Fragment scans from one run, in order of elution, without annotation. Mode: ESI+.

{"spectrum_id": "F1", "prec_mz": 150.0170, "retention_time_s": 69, "peaks": {"135.102": 100,"134.095": 14,"105.037": 14,"122.091": 14,"90.973": 11,"128.019": 11,"104.008": 10,"119.070": 10,"142.965": 9,"124.015": 7,"116.930": 6}}

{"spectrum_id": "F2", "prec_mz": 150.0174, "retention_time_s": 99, "peaks": {"135.103": 100,"124.013": 30,"110.969": 28,"105.947": 25,"134.098": 24,"104.004": 23,"132.003": 22,"128.020": 20,"150.013": 20,"107.085": 17,"133.919": 16,"90.973": 15,"134.936": 14}}

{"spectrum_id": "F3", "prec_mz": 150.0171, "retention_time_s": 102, "peaks": {"135.103": 100,"108.076": 30,"121.088": 27,"124.011": 24,"116.971": 21,"118.065": 18,"122.099": 18,"134.095": 10}}

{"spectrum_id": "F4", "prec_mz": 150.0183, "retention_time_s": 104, "peaks": {"135.103": 100,"134.096": 47,"90.908": 20,"120.076": 16,"134.938": 15,"132.002": 13,"148.112": 13,"118.983": 12,"90.996": 8,"147.827": 6}}

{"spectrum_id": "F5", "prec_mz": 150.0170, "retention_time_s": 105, "peaks": {"135.104": 100,"134.097": 33,"90.975": 25,"103.050": 15,"111.042": 14,"133.051": 14,"136.110": 12,"134.940": 11,"138.950": 11,"120.082": 10,"131.919": 6,"135.973": 4}}

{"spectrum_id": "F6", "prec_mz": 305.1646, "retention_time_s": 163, "peaks": {"291.855": 100,"202.951": 98,"269.114": 97,"216.008": 90,"260.943": 84,"285.178": 84,"126.985": 81,"251.918": 76,"140.916": 73,"220.046": 73,"245.887": 73,"184.125": 71,"110.069": 69,"200.925": 61,"303.145": 58,"301.860": 37,"302.320": 31}}

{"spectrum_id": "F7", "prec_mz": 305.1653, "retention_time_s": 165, "peaks": {"254.883": 100,"248.919": 96,"250.946": 94,"255.932": 92,"114.918": 90,"236.056": 86,"198.904": 82,"147.075": 77,"125.996": 70,"243.921": 69,"208.053": 66,"100.988": 63,"184.884": 58,"237.910": 58,"244.916": 56,"251.823": 55,"101.946": 54,"245.905": 52}}

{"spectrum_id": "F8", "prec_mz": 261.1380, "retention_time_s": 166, "peaks": {"158.926": 100,"170.079": 93,"209.065": 89,"111.889": 84,"152.947": 84,"216.915": 84,"239.891": 83,"128.080": 80,"193.122": 80,"254.893": 80,"182.998": 79,"186.919": 79,"152.069": 77,"167.072": 77,"222.948": 73,"136.070": 69,"168.981": 66,"112.991": 63}}

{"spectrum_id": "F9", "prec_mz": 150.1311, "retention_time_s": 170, "peaks": {"135.104": 100,"134.096": 91,"120.080": 52,"136.104": 43,"104.050": 35,"94.065": 17,"124.017": 17,"106.064": 16,"121.083": 14,"132.084": 14,"133.090": 13,"118.064": 13,"134.977": 9,"103.052": 6,"121.945": 5}}

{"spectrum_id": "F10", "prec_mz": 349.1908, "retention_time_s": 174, "peaks": {"136.073": 100,"158.930": 95,"279.933": 95,"139.004": 89,"275.832": 86,"157.992": 85,"176.898": 85,"283.149": 85,"314.998": 85,"200.079": 79,"211.924": 77,"216.925": 76,"217.124": 76,"263.964": 74,"235.027": 71,"236.926": 71,"255.046": 70,"294.086": 65}}

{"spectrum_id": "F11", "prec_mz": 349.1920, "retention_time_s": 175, "peaks": {"305.902": 100,"161.036": 90,"257.975": 83,"127.974": 81,"279.920": 80,"150.086": 64,"256.896": 64,"213.893": 63,"243.049": 63,"269.062": 63,"110.067": 59,"157.045": 59,"272.064": 59,"134.986": 57,"214.091": 53,"252.023": 52,"120.078": 50,"219.026": 50}}

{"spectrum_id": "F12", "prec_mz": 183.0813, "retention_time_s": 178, "peaks": {"101.949": 100,"145.018": 52,"126.042": 38,"97.968": 29,"122.047": 25,"139.050": 24,"131.954": 23,"100.958": 22,"117.040": 21,"161.059": 20,"158.901": 19,"123.045": 19,"181.028": 19,"125.989": 18,"119.959": 17,"174.968": 17,"119.941": 17,"163.025": 17}}

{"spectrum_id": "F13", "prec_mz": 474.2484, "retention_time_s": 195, "peaks": {"335.136": 100,"474.242": 70,"309.161": 26,"336.132": 20,"273.023": 19,"183.092": 18,"201.122": 18,"252.974": 17,"153.053": 17,"352.184": 16,"336.972": 16,"346.074": 16,"374.950": 16,"116.073": 15,"270.972": 15,"388.148": 15,"318.895": 15,"379.127": 14}}

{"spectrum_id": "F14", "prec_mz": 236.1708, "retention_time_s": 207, "peaks": {"105.068": 100,"120.995": 16,"234.181": 15,"120.877": 13,"160.922": 12,"103.961": 12,"117.067": 12,"135.964": 11,"106.070": 11,"103.049": 10,"168.934": 10,"140.907": 10,"213.918": 10,"134.093": 9,"103.020": 8,"101.124": 8,"195.909": 8,"169.934": 8}}

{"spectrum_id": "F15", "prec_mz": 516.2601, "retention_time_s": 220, "peaks": {"335.140": 100,"351.162": 89,"336.884": 36,"187.094": 36,"359.241": 35,"514.603": 35,"230.068": 33,"341.032": 32,"347.019": 32,"371.858": 32,"180.075": 32,"230.890": 31,"186.087": 30,"327.958": 28,"361.179": 28,"395.903": 28,"513.169": 28,"219.146": 27}}

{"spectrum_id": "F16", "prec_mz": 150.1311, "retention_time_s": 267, "peaks": {"135.102": 100,"134.095": 55,"120.079": 28,"136.105": 20,"108.079": 7,"107.078": 7,"92.054": 7,"106.055": 6,"133.075": 6,"105.063": 6,"150.128": 6,"118.929": 6,"137.028": 5,"94.064": 5,"109.013": 5,"90.975": 5,"119.070": 5,"121.084": 5}}

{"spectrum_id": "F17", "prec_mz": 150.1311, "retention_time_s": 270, "peaks": {"135.103": 100,"134.095": 56,"120.078": 32,"136.105": 20,"150.130": 14,"106.066": 13,"118.063": 10,"117.057": 8,"119.101": 8,"133.069": 7,"57.983": 7,"116.931": 7,"137.110": 7,"59.938": 6,"148.122": 6,"94.064": 6,"119.072": 5,"104.049": 5}}

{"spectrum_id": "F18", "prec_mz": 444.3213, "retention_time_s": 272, "peaks": {"134.095": 100,"105.070": 52,"106.070": 35,"275.200": 24,"234.963": 15,"123.075": 14,"163.113": 14,"442.132": 14,"177.133": 13,"103.054": 13,"124.044": 13,"191.144": 13,"229.193": 12,"263.883": 12,"135.100": 12,"283.125": 12,"299.062": 12,"96.998": 11}}

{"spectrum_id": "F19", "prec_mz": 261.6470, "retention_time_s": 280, "peaks": {"183.114": 100,"216.102": 78,"226.115": 71,"183.076": 67,"253.136": 66,"184.084": 64,"98.974": 63,"178.958": 62,"204.119": 58,"217.159": 57,"164.053": 56,"140.109": 55,"166.052": 53,"244.129": 53,"185.131": 51,"239.173": 50,"105.070": 49,"231.098": 49}}

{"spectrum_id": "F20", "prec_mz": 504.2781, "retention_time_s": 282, "peaks": {"502.453": 100,"383.683": 82,"360.056": 66,"418.059": 66,"418.857": 59,"437.216": 59,"454.258": 59,"474.183": 59,"287.158": 56,"471.159": 54,"417.941": 51,"232.912": 46,"276.855": 46,"374.211": 46,"389.207": 44,"173.078": 42,"315.080": 42,"487.305": 40}}

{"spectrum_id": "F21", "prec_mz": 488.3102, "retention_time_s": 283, "peaks": {"470.279": 100,"348.883": 63,"214.918": 56,"231.874": 53,"374.411": 51,"385.244": 51,"333.946": 50,"149.090": 50,"173.078": 50,"116.073": 48,"346.934": 48,"370.099": 47,"472.296": 47,"406.197": 45,"163.080": 44,"398.882": 44,"182.027": 43,"211.982": 43}}

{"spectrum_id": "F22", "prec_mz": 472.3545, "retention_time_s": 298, "peaks": {"134.096": 100,"105.069": 53,"362.000": 21,"281.103": 20,"151.114": 20,"283.139": 19,"395.364": 19,"149.127": 17,"322.252": 16,"393.056": 16,"115.080": 16,"139.112": 15,"335.187": 15,"95.925": 15,"235.137": 14,"395.225": 14,"250.177": 14,"103.056": 13}}

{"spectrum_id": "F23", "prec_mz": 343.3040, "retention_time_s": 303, "peaks": {"240.231": 100,"241.231": 31,"131.036": 12,"184.187": 10,"95.083": 10,"109.101": 9,"200.922": 9,"284.947": 9,"183.173": 8,"211.033": 8,"214.053": 8,"304.220": 8,"142.963": 8,"280.930": 7,"224.950": 7,"107.081": 7,"233.158": 7,"265.146": 7}}

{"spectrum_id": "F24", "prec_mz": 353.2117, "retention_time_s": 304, "peaks": {"105.069": 100,"249.136": 41,"270.158": 20,"262.148": 17,"106.073": 16,"216.919": 16,"197.017": 15,"199.025": 14,"143.080": 14,"250.912": 12,"332.664": 12,"254.128": 12,"158.085": 11,"238.943": 10,"223.107": 10,"130.084": 9,"153.135": 9,"236.908": 9}}

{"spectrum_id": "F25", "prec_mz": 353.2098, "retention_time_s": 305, "peaks": {"105.069": 100,"106.072": 18,"249.139": 15,"248.193": 11,"103.051": 10,"250.141": 10,"153.951": 10,"141.089": 10,"168.937": 9,"122.053": 8,"248.139": 8,"277.081": 8,"275.163": 8,"251.145": 8,"264.904": 8,"262.154": 7,"230.836": 7,"217.019": 6}}

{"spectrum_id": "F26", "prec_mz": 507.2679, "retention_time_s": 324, "peaks": {"134.093": 100,"159.115": 79,"379.399": 75,"345.142": 70,"210.088": 68,"224.923": 64,"233.145": 64,"404.158": 64,"367.095": 61,"322.088": 60,"368.171": 58,"443.154": 56,"469.290": 56,"321.244": 55,"323.243": 54,"354.069": 52,"236.919": 51,"322.243": 51}}

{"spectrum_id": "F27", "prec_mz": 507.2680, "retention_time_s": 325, "peaks": {"321.243": 100,"330.222": 77,"461.221": 70,"380.835": 56,"236.109": 53,"267.124": 52,"311.895": 51,"220.936": 50,"350.823": 49,"275.886": 48,"249.115": 45,"273.939": 45,"445.290": 41,"384.881": 40,"402.380": 39,"214.986": 38,"234.110": 36,"355.157": 36}}

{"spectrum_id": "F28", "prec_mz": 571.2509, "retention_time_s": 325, "peaks": {"299.112": 100,"381.148": 90,"295.110": 63,"467.191": 60,"385.140": 40,"382.163": 35,"386.157": 33,"300.110": 31,"343.068": 31,"367.139": 28,"213.084": 27,"299.177": 26,"262.916": 25,"450.268": 25,"198.977": 24,"282.102": 24,"424.383": 23,"195.065": 22}}

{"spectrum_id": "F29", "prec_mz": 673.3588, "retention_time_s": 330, "peaks": {"333.235": 100,"351.252": 80,"123.124": 77,"260.212": 77,"113.090": 74,"198.144": 72,"199.154": 72,"332.951": 70,"259.205": 65,"149.156": 64,"377.050": 64,"242.206": 62,"119.087": 58,"175.155": 57,"177.088": 57,"241.194": 57,"262.928": 55,"449.254": 55}}

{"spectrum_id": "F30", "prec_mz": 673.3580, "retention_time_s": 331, "peaks": {"241.198": 100,"161.132": 68,"351.253": 60,"259.212": 56,"191.106": 53,"163.144": 47,"295.183": 47,"444.190": 43,"120.054": 42,"661.285": 41,"161.074": 40,"657.222": 40,"127.037": 39,"352.263": 39,"511.314": 39,"671.390": 39,"260.210": 38,"158.957": 37}}

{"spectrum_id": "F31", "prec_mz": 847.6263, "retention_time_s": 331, "peaks": {"845.559": 100,"723.242": 98,"437.866": 93,"158.962": 91,"107.971": 90,"707.476": 88,"374.935": 85,"618.216": 85,"808.013": 83,"233.106": 81,"679.910": 79,"288.912": 78,"358.970": 78,"367.203": 71,"301.215": 69,"356.196": 69,"550.235": 69,"574.878": 69}}

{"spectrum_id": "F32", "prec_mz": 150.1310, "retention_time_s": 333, "peaks": {"134.096": 100,"135.104": 97,"150.127": 25,"120.079": 17,"136.106": 13,"122.096": 11,"108.081": 7,"126.079": 6,"119.071": 5,"134.883": 5,"137.109": 5,"131.057": 5,"121.095": 5,"53.999": 5,"107.074": 5,"148.111": 5,"108.904": 4,"145.022": 4}}

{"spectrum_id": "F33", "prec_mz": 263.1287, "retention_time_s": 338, "peaks": {"261.129": 100,"131.002": 61,"149.010": 51,"107.082": 21,"191.021": 21,"167.024": 19,"178.022": 14,"124.995": 13,"147.116": 13,"115.037": 13,"156.032": 12,"177.001": 12,"109.103": 12,"91.051": 12,"177.091": 12,"206.046": 12,"111.980": 12,"110.011": 12}}

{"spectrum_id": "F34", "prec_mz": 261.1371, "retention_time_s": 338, "peaks": {"131.001": 100,"112.990": 32,"149.011": 27,"97.030": 22,"107.135": 20,"171.922": 19,"232.131": 19,"93.071": 18,"140.982": 17,"154.940": 17,"207.076": 17,"248.132": 16,"153.013": 15,"177.006": 15,"123.078": 14,"126.970": 14,"227.023": 13,"107.087": 13}}

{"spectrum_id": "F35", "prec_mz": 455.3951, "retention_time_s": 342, "peaks": {"116.069": 100,"396.310": 51,"244.171": 31,"397.310": 22,"378.305": 21,"345.376": 18,"378.447": 18,"139.117": 16,"158.081": 15,"282.948": 15,"352.324": 15,"234.997": 14,"411.247": 14,"175.142": 14,"183.915": 14,"105.071": 14,"245.206": 13,"283.082": 13}}

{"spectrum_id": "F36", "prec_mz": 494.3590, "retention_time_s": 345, "peaks": {"236.146": 100,"249.108": 28,"144.105": 27,"218.140": 23,"129.066": 20,"263.154": 19,"279.118": 19,"120.087": 19,"125.004": 18,"319.234": 18,"344.876": 18,"261.120": 17,"161.129": 17,"238.903": 17,"220.932": 16,"122.027": 16,"330.106": 16,"395.139": 16}}

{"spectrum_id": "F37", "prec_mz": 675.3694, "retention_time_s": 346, "peaks": {"324.909": 100,"637.338": 92,"644.473": 79,"263.254": 74,"414.960": 69,"498.008": 69,"396.929": 68,"397.127": 68,"149.129": 64,"350.886": 63,"611.170": 58,"484.252": 55,"200.950": 54,"334.926": 54,"304.161": 52,"514.310": 52,"573.257": 52,"555.161": 51}}

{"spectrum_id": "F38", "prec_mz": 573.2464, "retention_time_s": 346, "peaks": {"336.285": 100,"346.152": 90,"301.173": 86,"334.125": 77,"272.002": 73,"370.202": 73,"505.931": 71,"413.093": 69,"219.015": 68,"381.997": 67,"107.969": 65,"291.155": 63,"311.083": 63,"368.141": 63,"447.004": 63,"149.020": 60,"319.191": 60,"168.979": 58}}

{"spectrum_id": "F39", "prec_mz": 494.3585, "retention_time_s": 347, "peaks": {"334.241": 100,"462.221": 99,"121.097": 91,"95.085": 86,"186.912": 86,"237.211": 81,"99.041": 79,"237.235": 79,"183.095": 74,"184.071": 73,"454.822": 71,"333.241": 70,"196.074": 69,"227.059": 69,"250.187": 69,"435.217": 69,"146.107": 68,"476.766": 68}}

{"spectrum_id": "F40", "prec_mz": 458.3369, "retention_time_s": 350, "peaks": {"244.168": 100,"105.066": 21,"245.170": 11,"227.960": 9,"236.920": 9,"339.233": 8,"342.920": 8,"216.131": 8,"246.177": 7,"266.844": 7,"156.039": 7,"322.234": 7,"106.068": 7,"160.990": 7,"249.171": 7,"338.171": 7,"256.199": 7,"324.170": 7}}

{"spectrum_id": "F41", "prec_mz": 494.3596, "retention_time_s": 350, "peaks": {"236.148": 100,"477.348": 32,"184.073": 30,"476.341": 28,"311.257": 25,"285.142": 17,"147.116": 17,"242.928": 17,"345.201": 17,"347.884": 17,"288.922": 16,"104.109": 15,"163.035": 15,"194.927": 15,"333.245": 15,"433.346": 15,"344.001": 14,"144.110": 14}}

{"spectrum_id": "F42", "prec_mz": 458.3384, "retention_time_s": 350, "peaks": {"244.170": 100,"105.069": 22,"245.175": 17,"146.904": 13,"305.022": 12,"390.893": 12,"391.204": 11,"265.178": 11,"103.056": 11,"293.053": 11,"280.940": 10,"107.969": 9,"346.882": 9,"110.101": 9,"181.990": 9,"345.179": 9,"249.913": 8,"304.890": 8}}

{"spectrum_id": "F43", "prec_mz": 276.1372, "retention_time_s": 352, "peaks": {"131.001": 100,"149.012": 40,"156.036": 37,"233.031": 25,"134.998": 20,"170.956": 19,"192.033": 17,"133.097": 16,"191.022": 16,"109.018": 15,"214.126": 15,"132.008": 14,"100.012": 14,"124.056": 13,"187.980": 13,"119.018": 13,"237.032": 13,"143.961": 13}}

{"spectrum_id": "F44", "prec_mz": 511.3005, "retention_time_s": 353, "peaks": {"175.143": 100,"135.121": 83,"259.198": 63,"238.952": 60,"307.216": 60,"281.163": 53,"509.292": 53,"259.076": 51,"91.055": 50,"161.127": 50,"333.107": 50,"365.835": 50,"441.112": 50,"171.070": 50,"109.104": 49,"121.099": 49,"125.093": 49,"135.081": 48}}

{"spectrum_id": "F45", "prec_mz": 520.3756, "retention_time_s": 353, "peaks": {"236.152": 100,"237.150": 63,"394.099": 61,"93.067": 54,"105.074": 54,"324.880": 54,"144.100": 53,"428.167": 48,"157.013": 47,"168.937": 46,"293.108": 46,"513.845": 46,"153.046": 45,"349.162": 45,"274.918": 44,"321.185": 43,"405.163": 42,"462.195": 41}}

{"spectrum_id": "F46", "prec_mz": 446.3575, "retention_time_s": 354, "peaks": {"236.148": 100,"285.240": 13,"184.958": 13,"107.969": 12,"292.896": 10,"115.076": 10,"95.088": 9,"218.146": 9,"237.153": 9,"428.335": 9,"391.480": 9,"158.967": 9,"220.935": 9,"200.130": 9,"144.100": 9,"389.227": 8,"378.826": 8,"424.099": 8}}

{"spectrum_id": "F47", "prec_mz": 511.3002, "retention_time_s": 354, "peaks": {"263.125": 100,"373.072": 89,"224.106": 82,"239.158": 80,"158.962": 73,"110.107": 72,"132.100": 72,"280.136": 72,"163.068": 70,"393.246": 70,"435.271": 68,"311.048": 66,"367.164": 66,"104.102": 65,"401.219": 62,"413.081": 61,"499.257": 58,"255.112": 52}}

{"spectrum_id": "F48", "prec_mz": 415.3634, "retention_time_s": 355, "peaks": {"115.086": 100,"116.070": 46,"398.322": 14,"97.074": 12,"111.116": 12,"277.120": 11,"113.066": 11,"179.136": 11,"264.288": 11,"116.095": 11,"114.053": 11,"121.096": 11,"330.251": 11,"339.982": 11,"399.340": 11,"157.095": 10,"257.103": 10,"184.180": 10}}

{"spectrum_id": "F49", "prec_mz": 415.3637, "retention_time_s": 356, "peaks": {"115.086": 100,"116.070": 90,"361.313": 32,"398.338": 24,"119.085": 22,"133.067": 22,"300.869": 21,"111.118": 21,"194.941": 19,"111.095": 18,"98.069": 18,"280.929": 18,"413.304": 18,"142.053": 17,"141.064": 17,"329.195": 16,"114.055": 16,"116.089": 16}}

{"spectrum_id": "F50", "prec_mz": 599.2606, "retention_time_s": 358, "peaks": {"358.874": 100,"287.073": 97,"197.131": 93,"203.099": 93,"145.095": 88,"430.004": 85,"308.217": 81,"410.169": 81,"142.086": 78,"215.140": 77,"313.209": 77,"376.257": 77,"364.260": 75,"226.945": 74,"488.029": 74,"121.103": 72,"190.141": 72,"233.144": 72}}

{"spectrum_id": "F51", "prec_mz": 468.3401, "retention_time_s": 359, "peaks": {"381.258": 100,"382.261": 46,"262.926": 18,"365.267": 14,"366.260": 12,"314.108": 12,"105.103": 10,"353.436": 10,"219.803": 9,"291.209": 9,"251.160": 8,"391.141": 8,"206.941": 8,"214.143": 8,"252.882": 8,"410.290": 8,"354.885": 7,"240.144": 7}}

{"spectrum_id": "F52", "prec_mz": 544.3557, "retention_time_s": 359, "peaks": {"184.072": 100,"185.072": 17,"440.286": 14,"428.491": 11,"442.470": 10,"124.997": 9,"104.105": 8,"226.960": 8,"186.077": 8,"213.075": 8,"298.821": 7,"302.950": 7,"361.273": 7,"166.065": 7,"305.175": 7,"184.106": 7,"337.154": 7,"97.062": 7}}

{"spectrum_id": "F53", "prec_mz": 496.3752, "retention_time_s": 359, "peaks": {"236.149": 100,"144.101": 61,"199.022": 45,"478.369": 43,"493.867": 42,"118.049": 41,"291.168": 41,"194.930": 38,"163.108": 37,"349.154": 37,"123.082": 36,"316.656": 36,"321.859": 36,"202.938": 35,"361.204": 35,"208.921": 34,"374.218": 33,"247.164": 32}}

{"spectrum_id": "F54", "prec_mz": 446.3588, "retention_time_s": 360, "peaks": {"236.149": 100,"428.339": 24,"237.152": 10,"162.111": 7,"127.037": 7,"105.072": 6,"286.259": 6,"144.098": 6,"360.071": 6,"369.234": 6,"331.224": 6,"417.384": 6,"285.246": 6,"366.844": 6,"133.033": 6,"230.153": 6,"235.152": 6,"291.155": 6}}

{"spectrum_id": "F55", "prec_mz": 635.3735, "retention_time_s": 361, "peaks": {"313.259": 100,"599.306": 77,"275.146": 74,"202.077": 73,"555.213": 71,"617.345": 71,"157.100": 70,"284.943": 70,"328.860": 70,"420.292": 69,"483.293": 64,"262.924": 62,"507.240": 62,"329.173": 61,"379.167": 61,"572.195": 58,"191.065": 57,"221.225": 56}}

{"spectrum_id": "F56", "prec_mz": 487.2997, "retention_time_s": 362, "peaks": {"326.904": 100,"168.935": 99,"306.112": 97,"182.052": 91,"238.931": 91,"93.069": 90,"335.218": 88,"309.135": 82,"401.335": 82,"451.231": 82,"399.181": 81,"420.315": 79,"379.253": 76,"485.331": 76,"123.115": 73,"252.140": 72,"287.938": 70,"354.891": 70}}

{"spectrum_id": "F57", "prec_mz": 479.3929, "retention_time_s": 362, "peaks": {"420.310": 100,"421.313": 21,"264.195": 17,"476.317": 15,"189.057": 15,"343.153": 14,"285.250": 14,"477.797": 14,"309.233": 13,"174.953": 13,"222.014": 13,"177.091": 13,"284.995": 13,"307.231": 13,"418.300": 12,"473.223": 12,"477.184": 12,"311.118": 11}}

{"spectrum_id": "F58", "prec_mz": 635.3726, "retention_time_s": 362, "peaks": {"329.176": 100,"330.157": 37,"341.275": 37,"421.311": 37,"288.920": 36,"235.153": 34,"420.811": 34,"313.273": 33,"362.929": 33,"482.830": 32,"251.130": 32,"281.180": 32,"278.896": 31,"455.210": 30,"392.892": 30,"311.160": 29,"507.260": 29,"524.790": 28}}

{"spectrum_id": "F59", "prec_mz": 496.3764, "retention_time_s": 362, "peaks": {"236.149": 100,"237.151": 87,"478.348": 81,"477.045": 60,"477.162": 55,"163.144": 53,"185.080": 53,"479.365": 50,"147.112": 49,"379.171": 48,"416.194": 48,"251.104": 47,"295.950": 47,"349.185": 44,"361.183": 44,"187.939": 43,"207.056": 42,"384.374": 41}}

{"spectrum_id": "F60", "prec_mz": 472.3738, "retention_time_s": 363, "peaks": {"236.149": 100,"454.349": 22,"238.153": 18,"144.094": 15,"232.101": 14,"312.250": 14,"335.009": 14,"135.012": 14,"237.155": 14,"296.905": 14,"169.108": 14,"107.966": 13,"223.061": 12,"313.182": 12,"173.135": 12,"243.067": 12,"308.896": 12,"121.103": 12}}

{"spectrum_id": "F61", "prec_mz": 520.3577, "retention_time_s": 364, "peaks": {"520.357": 100,"236.148": 86,"184.072": 32,"431.278": 25,"237.152": 25,"91.886": 15,"371.145": 15,"159.117": 15,"338.907": 14,"128.948": 13,"139.827": 13,"246.917": 12,"201.130": 12,"502.350": 12,"161.124": 12,"332.156": 12,"360.358": 12,"104.106": 11}}

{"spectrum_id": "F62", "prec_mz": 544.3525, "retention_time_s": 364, "peaks": {"184.073": 100,"104.105": 40,"455.270": 23,"439.280": 15,"185.076": 12,"457.274": 11,"296.181": 10,"440.288": 10,"105.115": 10,"458.351": 10,"170.062": 9,"437.270": 9,"345.191": 9,"158.961": 9,"295.183": 9,"446.124": 9,"361.273": 8,"340.165": 8}}

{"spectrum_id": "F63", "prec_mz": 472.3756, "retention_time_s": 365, "peaks": {"299.252": 100,"429.204": 74,"436.213": 65,"144.100": 64,"225.096": 64,"311.240": 64,"312.263": 64,"200.955": 60,"263.089": 56,"302.216": 56,"165.081": 52,"449.181": 52,"135.095": 51,"297.073": 51,"425.227": 50,"303.158": 49,"257.032": 48,"313.104": 48}}

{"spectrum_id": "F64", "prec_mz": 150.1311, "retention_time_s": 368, "peaks": {"135.102": 100,"134.095": 70,"136.107": 25,"120.081": 17,"150.129": 14,"94.063": 6,"121.083": 4,"128.062": 4,"91.058": 4,"95.069": 4,"136.141": 4,"139.185": 4,"143.063": 4,"49.001": 4,"106.066": 4,"108.072": 4,"115.052": 4,"105.057": 3}}

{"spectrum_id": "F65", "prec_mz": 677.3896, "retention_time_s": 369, "peaks": {"455.871": 100,"339.288": 84,"398.890": 83,"523.254": 83,"630.249": 78,"621.297": 77,"620.791": 74,"459.277": 73,"275.165": 71,"288.935": 71,"447.257": 70,"397.179": 67,"608.211": 66,"624.844": 66,"393.298": 65,"293.196": 61,"415.273": 61,"511.673": 61}}

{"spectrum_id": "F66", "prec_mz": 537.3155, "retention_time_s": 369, "peaks": {"104.106": 100,"347.253": 88,"264.078": 87,"434.881": 86,"259.089": 77,"171.094": 75,"245.216": 75,"105.066": 71,"404.274": 71,"231.123": 67,"351.826": 67,"247.973": 65,"318.960": 65,"332.954": 65,"335.224": 65,"375.250": 64,"534.379": 64,"132.095": 61}}

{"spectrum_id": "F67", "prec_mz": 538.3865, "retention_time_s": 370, "peaks": {"104.106": 100,"132.093": 45,"289.155": 39,"105.111": 27,"172.113": 26,"190.131": 26,"384.908": 25,"433.310": 24,"258.004": 23,"279.990": 21,"270.308": 21,"220.933": 20,"341.087": 19,"146.107": 19,"118.970": 18,"478.274": 18,"200.947": 18,"275.175": 18}}

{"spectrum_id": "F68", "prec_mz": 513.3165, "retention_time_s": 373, "peaks": {"311.209": 100,"419.155": 85,"433.761": 80,"289.162": 78,"337.165": 78,"118.045": 76,"475.159": 76,"440.811": 69,"186.072": 68,"326.939": 68,"271.083": 66,"175.957": 62,"342.132": 62,"380.159": 62,"511.371": 62,"313.166": 61,"377.115": 61,"249.151": 59}}

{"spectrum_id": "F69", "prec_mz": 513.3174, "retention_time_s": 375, "peaks": {"389.109": 100,"363.190": 99,"469.143": 90,"509.105": 83,"220.935": 82,"284.933": 80,"139.094": 75,"228.901": 75,"336.873": 75,"264.922": 73,"467.132": 70,"341.182": 69,"350.095": 69,"433.226": 69,"288.914": 68,"349.853": 68,"351.240": 65,"496.281": 65}}

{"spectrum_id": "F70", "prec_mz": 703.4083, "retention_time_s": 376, "peaks": {"696.963": 100,"370.152": 95,"311.090": 94,"616.741": 92,"295.949": 91,"465.285": 86,"135.005": 84,"273.125": 84,"306.951": 80,"425.112": 80,"568.909": 78,"295.135": 77,"357.147": 77,"343.174": 75,"158.964": 73,"377.220": 73,"159.967": 70,"175.957": 70}}

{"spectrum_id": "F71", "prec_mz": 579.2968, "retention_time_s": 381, "peaks": {"353.267": 100,"248.998": 21,"354.271": 17,"341.047": 15,"230.992": 12,"333.242": 11,"341.010": 8,"355.271": 8,"212.982": 8,"396.299": 8,"481.307": 7,"577.405": 7,"169.043": 6,"445.292": 6,"111.068": 6,"149.027": 6,"531.214": 6,"353.324": 6}}

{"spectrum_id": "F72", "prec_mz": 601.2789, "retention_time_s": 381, "peaks": {"343.024": 100,"158.965": 56,"599.262": 56,"95.088": 42,"181.086": 38,"196.012": 38,"545.291": 38,"307.011": 37,"595.253": 37,"191.004": 35,"398.838": 35,"552.308": 35,"425.309": 34,"451.272": 34,"125.931": 34,"457.295": 33,"215.143": 32,"245.035": 32}}

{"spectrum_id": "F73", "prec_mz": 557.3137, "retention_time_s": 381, "peaks": {"313.271": 100,"239.235": 76,"257.248": 19,"109.101": 17,"240.239": 14,"314.272": 14,"123.115": 13,"191.004": 10,"125.133": 10,"221.223": 9,"95.085": 6,"158.962": 6,"111.116": 6,"245.721": 6,"110.107": 5,"160.067": 5,"258.244": 5,"278.941": 5}}

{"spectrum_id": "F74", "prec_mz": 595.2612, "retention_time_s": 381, "peaks": {"264.969": 100,"282.977": 94,"246.956": 58,"577.235": 55,"559.222": 54,"314.205": 49,"535.205": 49,"324.876": 44,"387.241": 43,"579.231": 43,"331.212": 41,"560.231": 38,"369.224": 37,"357.009": 34,"350.896": 33,"360.902": 33,"246.830": 32,"389.831": 32}}

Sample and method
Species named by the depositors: Scleractinia
Mass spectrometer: maXis
Preparation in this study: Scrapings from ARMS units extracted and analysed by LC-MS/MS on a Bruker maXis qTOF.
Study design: Scrapings from autonomous reef monitoring structures (ARMS) deployed around Papua New Guinea along a known pH gradient were profiled by LC-MS. The study aims to relate the metabolomes of the reef communities to the pH gradient.
Setting: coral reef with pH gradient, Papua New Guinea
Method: maXis qTOF LC-MS
Material: ARMS unit scrapings
Data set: Papua New Guinea pH gradient ARMS
Accession: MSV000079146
